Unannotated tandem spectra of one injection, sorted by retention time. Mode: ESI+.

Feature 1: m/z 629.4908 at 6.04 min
strong (>30%): 279.228
medium (5-30%): 95.085 109.100 123.115 137.131 139.110 185.115 189.110 261.218 280.232 297.238 318.297
weak (<5%): 121.100 125.095 135.115 155.105 171.099 173.116 209.151 243.208 298.242 315.249

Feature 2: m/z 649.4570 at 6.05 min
strong (>30%): 335.215 337.230
medium (5-30%): 336.219 338.234

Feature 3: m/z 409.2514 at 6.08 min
strong (>30%): 319.218 407.234 409.252
medium (5-30%): 113.020 123.077 147.118 175.147 184.019 184.068 185.075 229.069 239.138 241.052 245.043 247.081 271.057 277.215 301.209 317.197 320.226 337.229
weak (<5%): 263.055

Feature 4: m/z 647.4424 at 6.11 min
strong (>30%): 335.215
medium (5-30%): 336.218 337.230
weak (<5%): 338.233

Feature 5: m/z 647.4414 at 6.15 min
strong (>30%): 335.215
medium (5-30%): 333.199 336.218 337.229
weak (<5%): 334.203 337.100

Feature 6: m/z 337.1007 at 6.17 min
strong (>30%): 335.215 337.100
medium (5-30%): 151.110 196.131 277.214 320.255
weak (<5%): 81.070 105.069 109.101 133.099 195.099 214.141

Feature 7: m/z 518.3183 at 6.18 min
strong (>30%): 184.071
medium (5-30%): 104.106 124.999 185.075 518.319
weak (<5%): 86.096 500.308

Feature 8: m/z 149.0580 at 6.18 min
strong (>30%): 95.048 105.034
medium (5-30%): 77.039 106.036 149.059
weak (<5%): 105.011

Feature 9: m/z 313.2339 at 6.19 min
strong (>30%): 105.032 149.058
medium (5-30%): 81.069 95.085 109.100 141.126 150.060 155.105 173.115
weak (<5%): 93.068 107.084 119.084 121.100 125.095 133.100 135.114 149.130 277.213

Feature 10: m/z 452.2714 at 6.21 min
strong (>30%): 140.067 311.254 337.231 450.313
medium (5-30%): 95.084 154.083 155.011 280.265 281.261 312.257 338.238 351.186 363.248 449.284
weak (<5%): 111.117 119.084 179.144 313.263 318.234 319.235 336.243 369.185

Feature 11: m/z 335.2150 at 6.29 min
strong (>30%): 333.199 335.215
medium (5-30%): 81.068 95.083 107.083 109.100 133.100 135.114 149.058 153.089 163.109 191.064 294.109 294.239 305.099 306.109 322.103
weak (<5%): 93.072 121.101 135.045 247.083 304.094

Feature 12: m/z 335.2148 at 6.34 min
strong (>30%): 335.215
medium (5-30%): 322.103 333.202
weak (<5%): 81.069 107.086 109.101 119.085 124.997 135.045 149.097 150.064 160.047 172.074 184.066 191.069 195.099 247.082 248.089 258.071 276.079 306.108 323.111

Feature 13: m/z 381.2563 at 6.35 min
strong (>30%): 381.257
medium (5-30%): 363.244 379.245
weak (<5%): 86.060

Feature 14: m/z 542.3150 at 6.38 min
strong (>30%): 146.980 337.270 483.242
medium (5-30%): 86.095 123.115 164.990 338.275 359.169 359.253 484.245 539.352 542.317
weak (<5%): 83.084 95.087 133.095 135.117 151.110 184.071 277.215 293.206 485.246 539.315

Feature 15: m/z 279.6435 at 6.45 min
strong (>30%): 104.106 184.071
medium (5-30%): 86.096 95.085 112.989 118.918 124.998 130.999 136.929 139.030 149.010 154.940 162.945 172.950 180.954 190.960 198.965 210.966 216.975 228.976 240.097
weak (<5%): 258.038

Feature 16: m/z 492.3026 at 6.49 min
strong (>30%): 184.072 337.270
medium (5-30%): 109.099 320.289 338.275 489.339 490.336 492.301
weak (<5%): 81.069 83.086 86.097 95.084 104.105 105.069 107.085 119.084 121.098 135.116 147.115 149.132 161.130 230.080

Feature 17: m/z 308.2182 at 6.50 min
strong (>30%): 164.105 192.136
medium (5-30%): 95.084 105.069 107.086 125.096 150.126 165.108 178.122 184.073 193.139 262.216 288.190 290.210 293.206 306.200 306.275
weak (<5%): 91.053 109.101 122.058 133.096 135.082

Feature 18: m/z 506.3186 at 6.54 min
strong (>30%): 184.071 337.270
medium (5-30%): 72.081 104.105 338.274
weak (<5%): 86.096 95.085 109.100 123.116 124.999 263.234 506.320

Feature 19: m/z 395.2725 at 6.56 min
strong (>30%): 395.272
medium (5-30%): 95.085 131.000 149.011 156.035 158.995 191.018 219.014 228.055 266.145 275.152 293.052 311.060 312.062 331.214 347.169 347.675 367.171 379.311 392.246 393.215 393.249

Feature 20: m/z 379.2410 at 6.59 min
strong (>30%): 379.241
medium (5-30%): 335.188 377.229
weak (<5%): 184.126

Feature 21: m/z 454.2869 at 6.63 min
strong (>30%): 313.269
medium (5-30%): 282.275 314.273 451.224 452.230
weak (<5%): 85.101 95.085 98.982 140.067 155.008 173.018 283.281

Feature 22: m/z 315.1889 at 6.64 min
strong (>30%): 104.106 131.000 184.071
medium (5-30%): 93.069 109.099 112.989 124.998 135.114 136.928 139.029 149.010 154.941 163.012 167.024 172.950 180.954 190.961 198.966 210.965 216.975 228.975 240.095

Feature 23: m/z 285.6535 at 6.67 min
strong (>30%): 104.106 172.949 184.070 216.977
medium (5-30%): 86.095 98.983 112.989 118.920 124.999 130.999 136.930 139.030 149.010 154.939 162.943 167.019 180.955 190.958 198.966 210.967 228.976 254.991

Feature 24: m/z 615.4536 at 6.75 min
strong (>30%): 319.221
medium (5-30%): 301.211 320.224

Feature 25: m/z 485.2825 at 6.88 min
strong (>30%): 313.270
medium (5-30%): 98.983 155.009 173.019 314.274
weak (<5%): 239.234

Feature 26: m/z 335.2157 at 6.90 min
strong (>30%): 335.216
medium (5-30%): 91.054 95.085 333.171
weak (<5%): 119.083

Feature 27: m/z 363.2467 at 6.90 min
strong (>30%): 105.032 163.075 363.245
medium (5-30%): 106.036 164.076 333.203 361.232

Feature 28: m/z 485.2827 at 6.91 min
strong (>30%): 313.271
medium (5-30%): 98.984 155.009 173.018 314.274
weak (<5%): 239.235

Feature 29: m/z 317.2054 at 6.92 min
strong (>30%): 317.206
medium (5-30%): 151.108
weak (<5%): 123.118 146.997

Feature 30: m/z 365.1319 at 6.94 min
strong (>30%): 363.247 365.132
weak (<5%): 337.196 355.214

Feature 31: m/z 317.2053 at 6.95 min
strong (>30%): 317.205
weak (<5%): 97.969 107.084 109.098 128.982 133.100 146.994 147.117 151.108 152.114 155.033 165.127 179.142 189.041 191.059 201.078 217.074 261.100 277.211 278.209

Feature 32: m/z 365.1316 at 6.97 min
strong (>30%): 363.246 365.131
medium (5-30%): 243.096
weak (<5%): 105.032 107.084 351.179

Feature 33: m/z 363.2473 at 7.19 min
strong (>30%): 363.247
medium (5-30%): 81.070 335.182 353.198 354.195 361.196
weak (<5%): 195.095 235.161 249.143

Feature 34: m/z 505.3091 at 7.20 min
strong (>30%): 211.091 317.206 505.310
medium (5-30%): 212.094 318.210 503.294
weak (<5%): 111.080 195.097 277.214 353.197

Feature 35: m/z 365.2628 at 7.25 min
strong (>30%): 365.263
medium (5-30%): 363.247
weak (<5%): 223.128 353.194 354.200

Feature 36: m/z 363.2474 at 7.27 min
strong (>30%): 363.247
medium (5-30%): 223.128
weak (<5%): 195.098 279.226 353.205

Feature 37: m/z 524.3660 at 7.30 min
strong (>30%): 184.071
medium (5-30%): 104.106 124.998 185.074 341.301 524.366
weak (<5%): 86.096 258.108 506.358

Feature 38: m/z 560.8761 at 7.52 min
strong (>30%): 133.086 166.087 177.110 559.324

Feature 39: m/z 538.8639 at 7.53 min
strong (>30%): 125.094 133.083 177.115 283.261 340.315 341.318
medium (5-30%): 95.087 123.115 221.138 227.125 536.366

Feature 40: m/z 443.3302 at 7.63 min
strong (>30%): 335.188 353.196 443.329
medium (5-30%): 179.066 259.031 315.095 317.177 333.105 336.188 337.199 338.205 354.198 355.215 389.167
weak (<5%): 177.026 180.987 287.101 314.275 319.199 371.153 385.228 441.331

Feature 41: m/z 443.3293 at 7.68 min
strong (>30%): 335.186 353.197 443.331
medium (5-30%): 317.177 336.192 337.199 354.198 355.213
weak (<5%): 123.119 135.002 163.112 174.137 318.181 319.194 338.206 375.136

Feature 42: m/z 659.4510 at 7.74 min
strong (>30%): 335.186 353.196 367.213
medium (5-30%): 133.085 317.178 336.189 337.201 349.202 354.202 355.211 368.215 385.222 595.397
weak (<5%): 318.181 319.193 338.203 386.227 459.278

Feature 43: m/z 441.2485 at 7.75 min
strong (>30%): 335.185 353.197
medium (5-30%): 239.150 317.176 336.187 337.200 338.202 354.202 355.208 357.184 367.219
weak (<5%): 133.064

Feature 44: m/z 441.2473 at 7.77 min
strong (>30%): 335.190 337.202 353.197
medium (5-30%): 95.091 133.084 151.075 313.267 317.175 319.186 336.187 338.206 354.197 355.208 438.505 439.281

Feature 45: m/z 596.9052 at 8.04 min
strong (>30%): 71.087 89.059 117.090 133.085 177.110 594.355 594.404

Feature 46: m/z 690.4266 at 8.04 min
strong (>30%): 690.426
medium (5-30%): 687.429
weak (<5%): 375.210

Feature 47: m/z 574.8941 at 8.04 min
strong (>30%): 89.062 113.132 117.091 133.083 177.109 573.357

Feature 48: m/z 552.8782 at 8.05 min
strong (>30%): 89.059 133.084 175.130 177.112 447.291

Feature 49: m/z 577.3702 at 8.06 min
strong (>30%): 577.371
weak (<5%): 135.118 545.349 575.401

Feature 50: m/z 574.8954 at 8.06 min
strong (>30%): 80.054 117.091 133.083 545.341

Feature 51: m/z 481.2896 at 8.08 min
strong (>30%): 355.222 481.290
medium (5-30%): 356.225
weak (<5%): 241.192 357.233 373.237 479.330

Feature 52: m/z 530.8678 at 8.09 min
strong (>30%): 89.057 117.088 525.288

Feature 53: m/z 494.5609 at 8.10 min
strong (>30%): 494.561
medium (5-30%): 184.072 331.220
weak (<5%): 242.279 313.204

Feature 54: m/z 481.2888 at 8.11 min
strong (>30%): 355.221 481.289
medium (5-30%): 356.225
weak (<5%): 373.232

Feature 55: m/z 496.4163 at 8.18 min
strong (>30%): 494.562
medium (5-30%): 89.059 184.072
weak (<5%): 133.085 283.174

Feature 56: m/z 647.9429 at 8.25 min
strong (>30%): 133.085 645.432 646.441

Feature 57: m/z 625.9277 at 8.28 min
strong (>30%): 623.027
medium (5-30%): 540.005 541.002 622.025 624.027
weak (<5%): 477.987 478.986 621.972

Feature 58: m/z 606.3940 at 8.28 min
strong (>30%): 606.392
medium (5-30%): 603.403 604.403
weak (<5%): 80.948 102.066 113.131 133.087

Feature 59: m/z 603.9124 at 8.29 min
strong (>30%): 113.133 117.090 124.078 133.087

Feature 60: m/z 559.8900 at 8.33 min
strong (>30%): 108.086 133.083 525.289

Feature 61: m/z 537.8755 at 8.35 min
strong (>30%): 117.088

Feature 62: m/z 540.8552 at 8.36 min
strong (>30%): 540.855
medium (5-30%): 135.007

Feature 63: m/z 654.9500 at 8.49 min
strong (>30%): 135.004

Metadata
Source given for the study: food metagenome
Acquired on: maXis
Preparation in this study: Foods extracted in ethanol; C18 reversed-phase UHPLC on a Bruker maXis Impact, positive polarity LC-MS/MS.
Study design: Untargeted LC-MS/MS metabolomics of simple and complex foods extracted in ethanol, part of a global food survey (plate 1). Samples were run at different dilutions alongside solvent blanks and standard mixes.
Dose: 1x dilution
Method: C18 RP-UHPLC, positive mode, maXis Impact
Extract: ethanol
Material: food
Title: FOOD Project - Plate 1
